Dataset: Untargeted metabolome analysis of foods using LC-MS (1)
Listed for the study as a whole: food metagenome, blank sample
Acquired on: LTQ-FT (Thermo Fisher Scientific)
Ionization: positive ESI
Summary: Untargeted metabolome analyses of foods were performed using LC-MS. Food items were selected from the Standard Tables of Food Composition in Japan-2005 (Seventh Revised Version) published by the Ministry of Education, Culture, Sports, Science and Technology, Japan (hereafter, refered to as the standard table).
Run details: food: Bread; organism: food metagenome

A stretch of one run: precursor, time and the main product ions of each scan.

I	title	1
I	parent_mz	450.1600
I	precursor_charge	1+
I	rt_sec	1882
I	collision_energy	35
271.0490 (999)
432.1176 (125)
434.7616 (54)
438.9103 (53)
432.7634 (48)
429.3756 (41)
362.1827 (36)
225.0523 (36)
433.4553 (35)
260.2312 (31)

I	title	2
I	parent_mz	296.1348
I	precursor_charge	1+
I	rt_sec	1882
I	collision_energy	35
164.0417 (999)
165.1111 (779)
279.1552 (107)
261.2065 (12)
149.0158 (11)
206.9442 (11)
281.0295 (11)

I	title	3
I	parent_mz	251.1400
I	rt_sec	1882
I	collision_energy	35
233.1820 (999)
234.1199 (50)
146.9922 (50)
204.0962 (28)
104.9418 (14)
204.9652 (11)

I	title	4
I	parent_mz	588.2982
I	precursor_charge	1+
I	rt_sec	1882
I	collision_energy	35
455.2219 (999)
356.1978 (315)
456.2372 (244)
361.1352 (117)
579.1946 (93)
357.2492 (71)
571.4526 (70)
228.0797 (70)
570.5464 (67)
343.3453 (52)

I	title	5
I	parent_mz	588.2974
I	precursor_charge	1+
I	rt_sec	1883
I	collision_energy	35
455.2697 (999)
356.2210 (417)
361.2225 (173)
227.9733 (78)
343.1864 (74)
571.2997 (57)
569.5776 (40)
570.4645 (40)
438.2990 (39)
427.2445 (38)

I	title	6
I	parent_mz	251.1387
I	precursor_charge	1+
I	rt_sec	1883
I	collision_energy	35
233.1043 (999)
234.1984 (69)
146.9924 (47)
204.1643 (38)
105.0149 (12)

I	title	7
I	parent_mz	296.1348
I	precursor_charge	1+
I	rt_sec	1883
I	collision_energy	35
164.0035 (999)
165.0049 (628)
279.2532 (74)

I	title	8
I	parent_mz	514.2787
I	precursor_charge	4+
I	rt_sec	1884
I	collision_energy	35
641.5758 (999)
1980.1111 (486)
1969.5699 (417)
1998.9794 (374)
1988.6385 (259)
1974.8119 (251)
1976.3093 (212)
603.9384 (147)
1987.5958 (141)
1950.0549 (136)

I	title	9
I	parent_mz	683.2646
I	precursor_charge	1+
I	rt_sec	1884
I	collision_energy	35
643.5241 (999)
661.9092 (488)
644.6848 (408)
629.1061 (372)
667.7202 (337)
579.6616 (307)
642.4872 (300)
669.2394 (274)
665.6322 (254)
664.9277 (227)

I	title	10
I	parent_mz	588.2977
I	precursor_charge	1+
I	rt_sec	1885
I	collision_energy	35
455.2030 (999)
356.1287 (369)
361.2236 (158)
228.0947 (110)
571.4850 (81)
570.5114 (74)
427.2248 (69)
578.6353 (60)
343.2780 (57)
576.3022 (40)

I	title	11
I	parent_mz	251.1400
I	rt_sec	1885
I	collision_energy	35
233.1047 (999)
234.2010 (57)
146.9874 (51)
204.0378 (28)
105.0399 (10)

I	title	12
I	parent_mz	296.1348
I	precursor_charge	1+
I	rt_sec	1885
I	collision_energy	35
164.0036 (999)
165.1312 (486)
279.1481 (54)
286.0547 (11)
289.9901 (10)

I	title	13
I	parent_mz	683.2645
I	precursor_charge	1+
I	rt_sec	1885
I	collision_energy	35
667.1081 (999)
638.9299 (995)
656.1771 (987)
662.0532 (621)
658.9055 (619)
251.0963 (585)
658.1354 (454)
673.0588 (445)
654.9901 (379)
620.8886 (328)

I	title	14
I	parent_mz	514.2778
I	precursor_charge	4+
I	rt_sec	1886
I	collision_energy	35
641.7538 (999)
1980.1940 (254)
1988.3551 (138)
635.3676 (98)
796.2725 (91)
636.0458 (73)
604.0585 (67)
1986.0536 (66)
1982.2738 (53)
1912.8812 (52)

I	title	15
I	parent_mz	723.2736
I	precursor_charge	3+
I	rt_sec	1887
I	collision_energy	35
1980.7966 (999)
1979.8840 (798)
1988.8356 (677)
1974.6995 (582)
1944.8162 (449)
1972.6477 (259)
1899.0973 (230)
1984.5305 (220)
1976.3466 (199)
711.9249 (181)

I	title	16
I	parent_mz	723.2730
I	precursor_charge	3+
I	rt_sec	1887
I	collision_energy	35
1989.8966 (999)
942.1987 (652)
991.3569 (564)
1974.9784 (452)
708.9544 (449)
994.1119 (429)
690.5754 (423)
1897.2325 (414)
1941.7338 (371)
708.0923 (360)

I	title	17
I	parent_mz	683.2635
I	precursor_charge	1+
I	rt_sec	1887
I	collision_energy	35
670.4308 (999)
669.1622 (466)
665.0014 (463)
671.6312 (410)
668.2211 (345)
658.4462 (330)
661.3141 (253)
643.3675 (206)
656.5253 (188)
665.8513 (177)

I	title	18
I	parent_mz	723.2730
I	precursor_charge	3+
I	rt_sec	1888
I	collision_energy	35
690.6357 (999)
711.7535 (827)
991.6870 (791)
714.1365 (713)
1874.6692 (599)
1035.3525 (516)
990.6582 (500)
942.1135 (478)
1975.3090 (402)
1991.4294 (394)

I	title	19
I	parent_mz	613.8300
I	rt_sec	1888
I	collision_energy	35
600.0881 (999)
602.2294 (929)
605.4200 (858)
604.2806 (810)
590.8101 (803)
596.2897 (787)
595.3150 (693)
571.9208 (609)
585.7606 (596)
600.9066 (588)

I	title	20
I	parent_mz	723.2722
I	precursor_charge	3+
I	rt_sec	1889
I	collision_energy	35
1940.1100 (999)
1984.2966 (942)
1906.3035 (936)
1903.5687 (839)
1997.4418 (763)
1945.1425 (606)
990.8647 (564)
1909.0939 (543)
1980.2371 (540)
690.5577 (497)

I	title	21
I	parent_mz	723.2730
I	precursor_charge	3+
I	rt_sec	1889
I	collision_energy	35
690.5599 (999)
1997.2347 (483)
942.1658 (473)
708.5854 (434)
711.8984 (329)
1964.2555 (313)
1917.4840 (300)
991.1136 (298)
990.3787 (255)
1034.8728 (227)

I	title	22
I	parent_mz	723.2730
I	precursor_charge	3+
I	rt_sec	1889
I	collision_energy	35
991.9559 (999)
690.7338 (996)
1982.9445 (877)
1980.8215 (796)
1922.9823 (742)
942.1057 (679)
1927.0183 (604)
1996.8391 (599)
994.2081 (566)
1954.4485 (552)

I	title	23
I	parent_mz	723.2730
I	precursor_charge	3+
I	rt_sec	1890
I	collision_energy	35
714.3465 (999)
991.8320 (914)
1975.8152 (891)
942.1132 (871)
1994.1365 (856)
711.9097 (817)
709.3214 (808)
1997.8942 (695)
691.0667 (676)
990.8427 (572)

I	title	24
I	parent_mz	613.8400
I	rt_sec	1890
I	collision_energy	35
603.4733 (999)
604.6573 (898)
600.2371 (621)
594.5491 (524)
601.1339 (438)
589.2731 (415)
568.5625 (357)
599.3051 (325)
595.7682 (311)
596.6298 (291)

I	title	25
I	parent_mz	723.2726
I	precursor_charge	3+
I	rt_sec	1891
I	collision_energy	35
1998.5753 (999)
1915.4323 (839)
1947.1663 (417)
1993.0798 (350)
1035.3190 (237)
1961.1307 (232)
1977.6090 (207)
990.7182 (195)
1923.9269 (194)
942.1694 (190)

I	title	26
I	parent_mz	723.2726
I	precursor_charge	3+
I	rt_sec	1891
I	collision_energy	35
1958.6532 (999)
690.5668 (887)
1998.0951 (647)
991.3997 (571)
708.5207 (394)
994.1087 (384)
1988.6383 (317)
711.9383 (284)
684.8013 (257)
1957.3938 (256)

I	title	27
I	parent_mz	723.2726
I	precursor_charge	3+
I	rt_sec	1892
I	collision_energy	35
690.5118 (999)
1972.4000 (978)
714.3591 (784)
708.6910 (746)
991.8143 (644)
1997.5714 (532)
1923.5492 (524)
691.2788 (509)
942.1702 (489)
990.6650 (468)

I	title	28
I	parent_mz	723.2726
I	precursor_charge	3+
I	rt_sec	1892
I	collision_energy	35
690.5873 (999)
942.2319 (753)
1974.0197 (751)
714.2820 (716)
991.7672 (694)
990.6365 (685)
711.6276 (639)
1999.8817 (629)
1035.2607 (604)
708.6873 (601)

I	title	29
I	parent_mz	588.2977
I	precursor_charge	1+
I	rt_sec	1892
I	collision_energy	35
455.2206 (999)
356.2134 (412)
456.2275 (251)
361.2233 (168)
571.3315 (140)
579.5876 (71)
357.2982 (64)
228.1055 (63)
343.2533 (60)
570.2399 (54)

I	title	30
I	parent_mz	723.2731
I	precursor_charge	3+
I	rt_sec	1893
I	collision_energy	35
1953.0691 (999)
690.6930 (899)
714.3333 (870)
942.2037 (814)
994.2509 (794)
708.3958 (782)
992.3569 (609)
991.4544 (580)
711.8968 (423)
1936.4733 (418)

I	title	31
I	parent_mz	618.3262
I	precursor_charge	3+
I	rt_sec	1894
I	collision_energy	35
574.5952 (999)
861.7227 (857)
683.2225 (820)
796.7570 (733)
739.4858 (718)
740.3717 (530)
861.0064 (521)
607.5243 (445)
606.9217 (408)
605.2957 (345)

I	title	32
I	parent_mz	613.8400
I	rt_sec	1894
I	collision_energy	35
598.0379 (999)
599.9641 (883)
601.6199 (837)
539.7221 (675)
578.4073 (568)
600.7669 (468)
532.1204 (460)
575.2529 (385)
604.0576 (384)
605.1014 (344)

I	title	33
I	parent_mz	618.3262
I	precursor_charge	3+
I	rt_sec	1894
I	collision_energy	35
861.2337 (999)
607.3093 (735)
683.1022 (701)
606.6348 (469)
796.7814 (442)
574.5650 (427)
604.8077 (369)
597.8311 (287)
755.6873 (254)
633.6362 (228)

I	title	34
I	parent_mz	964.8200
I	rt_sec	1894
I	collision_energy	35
944.9394 (999)
836.4974 (803)
898.8292 (790)
906.9828 (746)
679.3145 (668)
946.3774 (597)
943.3094 (572)
887.5384 (554)
896.3040 (534)
676.0001 (517)

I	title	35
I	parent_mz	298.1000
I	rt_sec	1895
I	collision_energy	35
136.0400 (999)
164.0511 (171)
165.0661 (160)
162.9676 (132)
144.9566 (41)
280.1341 (38)
270.0580 (33)
279.2360 (27)
288.7870 (26)
238.0558 (15)

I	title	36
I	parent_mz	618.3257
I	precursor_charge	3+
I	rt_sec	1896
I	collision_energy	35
683.1906 (999)
861.2575 (976)
574.4984 (624)
739.5162 (577)
740.2418 (540)
796.4824 (408)
606.8214 (388)
607.5369 (302)
797.1523 (276)
852.3267 (274)

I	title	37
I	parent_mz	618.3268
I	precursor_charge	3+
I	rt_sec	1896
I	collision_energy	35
683.1827 (999)
796.7816 (763)
740.1797 (569)
600.2717 (563)
861.0182 (498)
574.4609 (475)
739.5038 (465)
861.6348 (460)
607.1431 (371)
852.1777 (211)

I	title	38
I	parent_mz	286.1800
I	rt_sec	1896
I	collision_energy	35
154.9847 (999)
268.1295 (739)
239.9424 (379)
269.1666 (211)
127.0034 (199)
253.8776 (70)
250.9949 (25)
211.1095 (24)
150.1518 (23)
132.0957 (21)

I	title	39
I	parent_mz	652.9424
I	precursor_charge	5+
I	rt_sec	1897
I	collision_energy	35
1995.5808 (999)
1946.0948 (840)
719.5132 (545)
762.5652 (538)
630.5654 (516)
1894.7463 (463)
737.2388 (436)
788.0358 (277)
623.3306 (273)
763.2873 (252)

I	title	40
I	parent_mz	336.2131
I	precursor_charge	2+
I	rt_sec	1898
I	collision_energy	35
539.4407 (999)
327.6602 (192)
426.4081 (88)
133.0221 (81)
416.2392 (52)
540.3967 (38)
256.2055 (36)
246.1108 (35)
422.6068 (18)
306.7949 (14)

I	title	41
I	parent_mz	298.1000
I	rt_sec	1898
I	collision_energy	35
136.0241 (999)
165.1428 (134)
162.9359 (107)
164.0856 (71)
280.1810 (42)
279.1930 (39)
144.9789 (37)
237.9346 (25)
270.2505 (18)
252.2213 (17)

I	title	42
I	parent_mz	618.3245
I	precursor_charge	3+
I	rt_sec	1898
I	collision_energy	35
861.1653 (999)
739.7899 (826)
796.8542 (524)
574.9078 (521)
862.2231 (486)
683.0165 (474)
603.4291 (464)
606.9321 (412)
683.7599 (320)
601.4754 (268)

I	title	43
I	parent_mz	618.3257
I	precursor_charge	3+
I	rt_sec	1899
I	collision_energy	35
683.0530 (999)
861.2710 (840)
606.8625 (565)
574.4902 (550)
739.5192 (543)
852.3300 (524)
796.4665 (350)
591.4590 (303)
755.6997 (288)
600.9164 (287)

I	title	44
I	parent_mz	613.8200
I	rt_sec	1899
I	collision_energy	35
588.6605 (999)
601.0980 (933)
559.8018 (861)
593.0939 (811)
502.7201 (516)
577.1214 (513)
504.2665 (458)
603.0148 (399)
595.8613 (354)
567.2246 (324)

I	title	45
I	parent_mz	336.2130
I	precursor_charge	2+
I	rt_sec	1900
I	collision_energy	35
539.4001 (999)
327.6161 (162)
426.3974 (96)
133.0392 (96)
540.4293 (77)
416.2218 (61)
256.1691 (46)
246.0940 (34)
328.4944 (13)
318.3122 (10)

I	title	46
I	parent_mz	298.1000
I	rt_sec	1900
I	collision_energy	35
135.9661 (999)
162.9883 (109)
280.2679 (51)
165.0594 (38)
144.9367 (36)
279.2077 (36)
164.0912 (27)
253.1000 (19)
263.0333 (11)
270.3151 (11)

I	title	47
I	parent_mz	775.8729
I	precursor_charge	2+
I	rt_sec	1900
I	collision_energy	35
1290.5509 (999)
801.4754 (836)
658.8753 (831)
1272.9136 (581)
733.3156 (475)
1191.4712 (369)
1076.4604 (339)
757.9864 (332)
750.3859 (313)
888.8337 (287)

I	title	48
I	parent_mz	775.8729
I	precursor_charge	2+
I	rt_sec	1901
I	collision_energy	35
1290.5645 (999)
801.4037 (935)
658.8516 (931)
758.2184 (585)
733.3811 (566)
759.0331 (488)
1291.5901 (466)
1076.4205 (420)
888.6031 (302)
1203.6257 (300)

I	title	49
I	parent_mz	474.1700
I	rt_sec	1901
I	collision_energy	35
327.1462 (999)
456.1913 (290)
345.2121 (269)
462.1818 (42)
465.3815 (35)
428.1897 (23)
424.0724 (11)
460.3734 (10)

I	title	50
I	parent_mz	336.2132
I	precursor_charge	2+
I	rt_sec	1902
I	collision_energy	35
539.4305 (999)
327.6438 (227)
132.9431 (87)
426.3803 (73)
540.4141 (66)
416.1663 (46)
246.2176 (27)
256.2099 (22)
328.3562 (20)
355.3318 (12)

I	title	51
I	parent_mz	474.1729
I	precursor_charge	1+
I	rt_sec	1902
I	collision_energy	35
327.2546 (999)
345.2275 (263)
456.2501 (249)
428.2353 (26)
462.9464 (15)
430.3679 (14)
468.0209 (13)

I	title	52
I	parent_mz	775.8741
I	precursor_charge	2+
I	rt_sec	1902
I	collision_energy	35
756.1246 (999)
659.1342 (738)
1290.4501 (641)
742.4415 (583)
746.3325 (548)
902.4138 (519)
801.5728 (483)
757.7108 (479)
764.1226 (473)
921.7947 (449)

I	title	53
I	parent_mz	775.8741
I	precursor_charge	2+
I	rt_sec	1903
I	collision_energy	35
1290.5599 (999)
658.9695 (935)
801.5356 (832)
758.1188 (729)
1272.7213 (561)
733.2945 (512)
763.3198 (470)
1191.7200 (463)
750.4171 (412)
1203.6686 (404)

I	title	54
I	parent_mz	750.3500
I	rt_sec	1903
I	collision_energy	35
732.2192 (999)
696.2317 (741)
666.4011 (310)
727.6937 (91)
714.5162 (84)
678.3504 (78)
711.7657 (76)
563.3926 (71)
722.3491 (59)
736.2867 (52)

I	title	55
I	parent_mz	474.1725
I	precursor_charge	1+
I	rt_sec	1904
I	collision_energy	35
327.1555 (999)
456.1741 (227)
345.0930 (213)
428.1639 (13)
464.5038 (11)
430.3767 (10)

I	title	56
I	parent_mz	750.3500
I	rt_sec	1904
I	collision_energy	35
732.2891 (999)
696.3361 (594)
736.3416 (116)
666.3464 (115)
725.7185 (99)
599.3052 (71)
714.5551 (69)
563.2673 (67)
678.3098 (49)
739.5416 (43)

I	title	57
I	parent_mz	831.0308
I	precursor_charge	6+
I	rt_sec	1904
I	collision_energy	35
1981.0930 (999)
1998.9934 (250)
1964.2375 (232)
1987.6088 (197)
820.3563 (189)
1903.3141 (179)
1920.2770 (167)
1993.8304 (139)
944.2500 (131)
823.0161 (118)

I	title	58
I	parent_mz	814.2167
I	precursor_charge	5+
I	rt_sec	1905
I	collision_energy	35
933.8051 (999)
800.9151 (290)
962.1006 (258)
933.1918 (158)
1999.9283 (153)
1989.0848 (145)
1200.4680 (145)
835.0236 (107)
929.1509 (105)
1961.8475 (91)

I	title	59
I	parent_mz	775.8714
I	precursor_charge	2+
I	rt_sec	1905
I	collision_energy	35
764.9593 (999)
758.2914 (921)
659.2066 (785)
801.3712 (733)
921.3847 (698)
1290.5704 (697)
1059.7526 (607)
749.6906 (567)
475.2325 (566)
767.2914 (551)

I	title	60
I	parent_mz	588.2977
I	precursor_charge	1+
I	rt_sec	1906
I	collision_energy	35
455.2029 (999)
356.2020 (374)
361.2474 (161)
343.2268 (80)
570.3381 (76)
571.3260 (68)
228.1044 (68)
427.2239 (59)
573.9827 (53)
575.2581 (42)

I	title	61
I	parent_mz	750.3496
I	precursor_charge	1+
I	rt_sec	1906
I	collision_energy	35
732.3386 (999)
696.3141 (829)
666.3307 (195)
464.2219 (80)
599.5138 (72)
736.6043 (67)
724.8781 (67)
704.7505 (58)
563.3389 (56)
678.4135 (49)

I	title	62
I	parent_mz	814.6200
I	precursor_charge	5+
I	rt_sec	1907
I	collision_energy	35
933.7383 (999)
1984.3959 (280)
1970.9093 (239)
962.1687 (205)
1200.4329 (181)
800.6473 (168)
1160.4163 (102)
1960.7487 (93)
1201.3425 (89)
801.2921 (84)

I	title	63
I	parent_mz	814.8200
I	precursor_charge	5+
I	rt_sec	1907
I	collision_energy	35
933.6094 (999)
934.2822 (654)
800.8974 (498)
1976.8661 (461)
962.0070 (311)
1200.3807 (254)
1974.5090 (183)
1982.9064 (114)
338.2059 (105)
666.4141 (89)

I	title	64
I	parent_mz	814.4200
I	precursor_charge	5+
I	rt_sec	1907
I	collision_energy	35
933.6089 (999)
962.0417 (349)
800.7647 (330)
1989.6832 (327)
1944.3365 (224)
1200.5667 (196)
1942.6257 (184)
1962.4202 (119)
1984.4818 (103)
1978.7875 (98)

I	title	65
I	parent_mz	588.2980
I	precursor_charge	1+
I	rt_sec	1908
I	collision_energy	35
455.1917 (999)
356.1968 (325)
361.1520 (160)
570.1641 (105)
574.1508 (86)
228.0049 (82)
576.4976 (81)
578.5169 (75)
343.1472 (73)
567.8192 (58)

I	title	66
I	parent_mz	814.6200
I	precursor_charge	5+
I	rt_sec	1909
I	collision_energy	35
933.7249 (999)
1987.4670 (420)
800.8221 (307)
962.1201 (235)
1971.3445 (207)
1200.3250 (185)
1960.0090 (110)
1979.8420 (106)
835.0602 (64)
1201.1897 (60)

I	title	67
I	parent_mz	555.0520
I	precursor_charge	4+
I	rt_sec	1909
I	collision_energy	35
546.5153 (999)
543.8002 (401)
707.2803 (382)
659.2596 (354)
697.0864 (270)
713.4376 (247)
695.9708 (247)
669.3522 (234)
702.4949 (232)
664.9787 (221)

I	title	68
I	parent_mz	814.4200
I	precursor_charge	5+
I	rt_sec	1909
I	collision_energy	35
933.6129 (999)
962.0424 (343)
800.9155 (329)
1200.5526 (160)
929.2503 (131)
1976.9144 (122)
1880.7874 (119)
1949.0851 (115)
962.9391 (109)
1990.1703 (101)

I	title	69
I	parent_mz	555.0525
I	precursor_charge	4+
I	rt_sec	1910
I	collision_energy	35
1972.8138 (999)
546.6464 (827)
707.2172 (667)
1938.3513 (653)
713.7076 (555)
669.3025 (527)
702.3151 (519)
508.5114 (512)
1985.4382 (481)
697.5000 (472)

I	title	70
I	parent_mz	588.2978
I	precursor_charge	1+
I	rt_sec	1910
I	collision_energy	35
455.2151 (999)
356.3121 (371)
361.2675 (189)
570.5977 (87)
228.0716 (79)
574.2363 (68)
571.4025 (60)
343.0951 (59)
544.5003 (53)
427.2251 (52)

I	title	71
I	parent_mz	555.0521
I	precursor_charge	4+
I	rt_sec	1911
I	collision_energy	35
546.6145 (999)
696.9538 (494)
707.0790 (472)
620.8375 (466)
668.2427 (431)
543.9825 (394)
702.3594 (386)
508.5998 (320)
713.6866 (310)
542.0219 (294)

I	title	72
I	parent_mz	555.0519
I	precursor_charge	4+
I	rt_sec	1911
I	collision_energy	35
546.4675 (999)
1982.4329 (556)
697.2701 (523)
663.7079 (519)
668.6792 (513)
696.2754 (504)
669.4553 (502)
1923.5793 (499)
1938.0636 (473)
508.4550 (455)

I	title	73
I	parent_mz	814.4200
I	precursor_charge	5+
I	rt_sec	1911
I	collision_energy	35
933.6337 (999)
1964.3787 (293)
961.9601 (283)
800.8134 (233)
1200.5112 (185)
1983.4615 (178)
1962.5267 (110)
1972.2362 (81)
1973.3978 (76)
1984.3143 (76)

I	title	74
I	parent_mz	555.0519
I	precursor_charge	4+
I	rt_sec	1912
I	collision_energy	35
546.6940 (999)
707.2125 (447)
476.1533 (397)
668.9832 (386)
508.4864 (376)
697.1647 (351)
1920.3313 (314)
702.3286 (299)
1984.2452 (285)
665.0026 (282)

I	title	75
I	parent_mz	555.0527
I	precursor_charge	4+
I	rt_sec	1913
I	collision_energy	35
546.7617 (999)
697.0775 (699)
1982.7657 (651)
707.1273 (616)
620.9767 (534)
476.2051 (525)
701.7664 (484)
544.1271 (452)
663.8393 (396)
713.8943 (391)

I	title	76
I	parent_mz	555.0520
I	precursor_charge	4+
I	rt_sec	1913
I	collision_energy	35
546.6665 (999)
701.8426 (564)
697.3746 (449)
668.4494 (427)
544.0917 (392)
707.0635 (373)
1982.1971 (361)
476.2460 (341)
696.5727 (341)
620.6227 (335)

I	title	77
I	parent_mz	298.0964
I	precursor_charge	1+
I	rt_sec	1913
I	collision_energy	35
135.9569 (999)
137.0219 (527)
162.9117 (115)
145.0467 (36)
281.2331 (32)
164.0217 (28)
97.0049 (22)
145.9690 (17)

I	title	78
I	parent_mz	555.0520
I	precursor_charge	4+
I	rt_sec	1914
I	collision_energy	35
1899.2548 (999)
546.5362 (809)
697.3251 (712)
707.1852 (580)
1991.4436 (543)
476.2100 (440)
668.8949 (392)
714.2664 (366)
508.9421 (282)
683.3725 (280)

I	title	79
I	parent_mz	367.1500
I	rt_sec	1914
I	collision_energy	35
349.1401 (999)
229.1182 (94)
331.2430 (72)
271.1344 (30)
355.9182 (21)
288.7682 (20)
258.9999 (16)
341.7991 (12)
321.2208 (10)
276.2552 (10)

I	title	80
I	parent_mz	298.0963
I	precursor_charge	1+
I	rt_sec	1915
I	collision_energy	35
135.9459 (999)
136.9762 (409)
162.9860 (81)
144.9463 (46)
164.0553 (44)
281.1893 (11)

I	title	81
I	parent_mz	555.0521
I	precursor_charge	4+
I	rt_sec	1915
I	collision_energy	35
1964.3998 (999)
1937.6454 (485)
546.5923 (479)
1945.7736 (447)
697.3066 (326)
659.0934 (323)
706.9536 (318)
663.9206 (250)
713.6992 (234)
653.7752 (227)

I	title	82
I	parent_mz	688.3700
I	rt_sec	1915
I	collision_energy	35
633.6339 (999)
669.6332 (754)
674.0829 (656)
626.0530 (644)
674.8129 (548)
662.4380 (542)
670.6888 (528)
677.4899 (425)
666.7508 (380)
606.7399 (301)

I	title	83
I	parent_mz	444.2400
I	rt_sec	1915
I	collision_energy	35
203.0147 (999)
430.4064 (231)
433.8796 (170)
426.2428 (154)
316.2386 (151)
431.9393 (148)
432.8343 (133)
339.2015 (125)
435.2797 (120)
387.8534 (99)

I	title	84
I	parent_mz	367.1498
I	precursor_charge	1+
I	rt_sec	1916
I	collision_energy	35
349.1754 (999)
331.2012 (119)
229.1443 (80)
271.1292 (62)
358.3150 (30)
347.6970 (12)
259.1127 (12)

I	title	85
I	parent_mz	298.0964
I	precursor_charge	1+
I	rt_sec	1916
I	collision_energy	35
135.9337 (999)
136.9575 (407)
162.9472 (104)
163.9439 (50)
145.8780 (23)
144.9717 (18)

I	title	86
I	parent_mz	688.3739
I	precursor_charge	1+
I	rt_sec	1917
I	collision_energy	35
674.2399 (999)
633.6492 (549)
678.6223 (426)
669.6240 (272)
676.0513 (231)
667.6134 (223)
660.5323 (187)
670.7034 (184)
672.9520 (174)
662.1573 (156)

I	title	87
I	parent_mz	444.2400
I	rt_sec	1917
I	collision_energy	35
203.1220 (999)
434.9645 (265)
426.2517 (246)
430.4829 (239)
437.7262 (190)
388.1115 (156)
339.1869 (148)
388.9651 (132)
401.8859 (130)
316.2606 (122)

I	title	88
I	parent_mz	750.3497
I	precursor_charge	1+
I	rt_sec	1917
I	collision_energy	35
733.2244 (999)
697.3278 (641)
718.7604 (150)
740.8670 (129)
736.0001 (125)
714.6670 (103)
729.5524 (101)
667.4212 (94)
736.9572 (84)
739.6506 (82)

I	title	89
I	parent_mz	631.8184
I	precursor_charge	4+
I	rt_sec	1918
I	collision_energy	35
618.6917 (999)
614.1335 (709)
792.3724 (655)
1968.8756 (532)
798.2101 (482)
610.9085 (416)
1985.4495 (395)
1957.1825 (340)
786.2939 (330)
622.7974 (309)

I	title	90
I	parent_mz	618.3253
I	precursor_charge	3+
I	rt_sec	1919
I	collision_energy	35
861.2730 (999)
739.7009 (759)
683.1823 (746)
607.1718 (607)
796.7441 (548)
574.4943 (407)
862.1047 (220)
575.1201 (209)
858.8242 (201)
740.6055 (171)

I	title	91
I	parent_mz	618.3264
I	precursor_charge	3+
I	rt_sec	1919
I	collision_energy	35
861.3345 (999)
574.4722 (557)
683.2287 (539)
796.6808 (451)
740.1295 (394)
739.5231 (367)
607.3375 (320)
606.6224 (181)
852.4632 (126)
858.8046 (119)

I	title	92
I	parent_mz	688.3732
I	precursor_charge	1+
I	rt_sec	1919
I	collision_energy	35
674.5356 (999)
669.8243 (714)
677.4727 (617)
670.7617 (469)
678.4448 (424)
665.1335 (398)
633.7166 (387)
658.1997 (256)
673.0498 (225)
679.1175 (214)

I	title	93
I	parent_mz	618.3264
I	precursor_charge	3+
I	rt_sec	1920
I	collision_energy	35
683.2388 (999)
739.7416 (956)
574.6967 (952)
861.7185 (951)
607.1990 (784)
796.8270 (640)
861.0526 (528)
740.7082 (289)
456.2389 (221)
858.9416 (217)

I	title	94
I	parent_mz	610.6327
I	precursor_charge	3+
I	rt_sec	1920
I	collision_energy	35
497.8857 (999)
492.1230 (270)
575.9762 (241)
462.9774 (172)
863.3746 (90)
598.5324 (79)
566.6523 (62)
702.5777 (57)
693.4202 (53)
599.4080 (53)

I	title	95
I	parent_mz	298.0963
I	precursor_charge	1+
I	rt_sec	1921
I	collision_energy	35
136.0157 (999)
162.9809 (108)
144.9691 (28)
96.9546 (13)

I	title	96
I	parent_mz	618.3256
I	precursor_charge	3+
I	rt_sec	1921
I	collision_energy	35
861.2483 (999)
739.7307 (944)
574.7211 (788)
683.2441 (680)
796.7084 (500)
607.3631 (472)
862.1721 (231)
568.7944 (169)
606.5953 (151)
858.7977 (146)

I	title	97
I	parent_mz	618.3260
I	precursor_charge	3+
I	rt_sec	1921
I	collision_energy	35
739.7356 (999)
861.3397 (944)
574.5793 (805)
683.2283 (739)
606.9996 (457)
796.7311 (447)
852.3514 (233)
858.8159 (214)
730.5079 (182)
568.8218 (165)

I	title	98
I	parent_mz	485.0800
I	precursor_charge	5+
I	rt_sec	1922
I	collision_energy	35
577.5198 (999)
536.3867 (362)
581.4536 (341)
540.6851 (156)
1991.8011 (120)
736.6071 (116)
582.1730 (84)
682.0142 (79)
1967.5328 (76)
1972.0046 (69)

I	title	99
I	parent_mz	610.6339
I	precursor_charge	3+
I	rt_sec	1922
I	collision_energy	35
497.8436 (999)
492.1482 (332)
576.0079 (162)
462.8671 (125)
703.1472 (59)
599.4777 (54)
566.6944 (50)
593.3652 (50)
563.4030 (49)
592.4167 (48)

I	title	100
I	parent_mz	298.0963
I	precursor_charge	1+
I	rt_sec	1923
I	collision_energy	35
136.0754 (999)
162.8908 (95)
144.9600 (22)
279.8950 (12)
96.9135 (11)
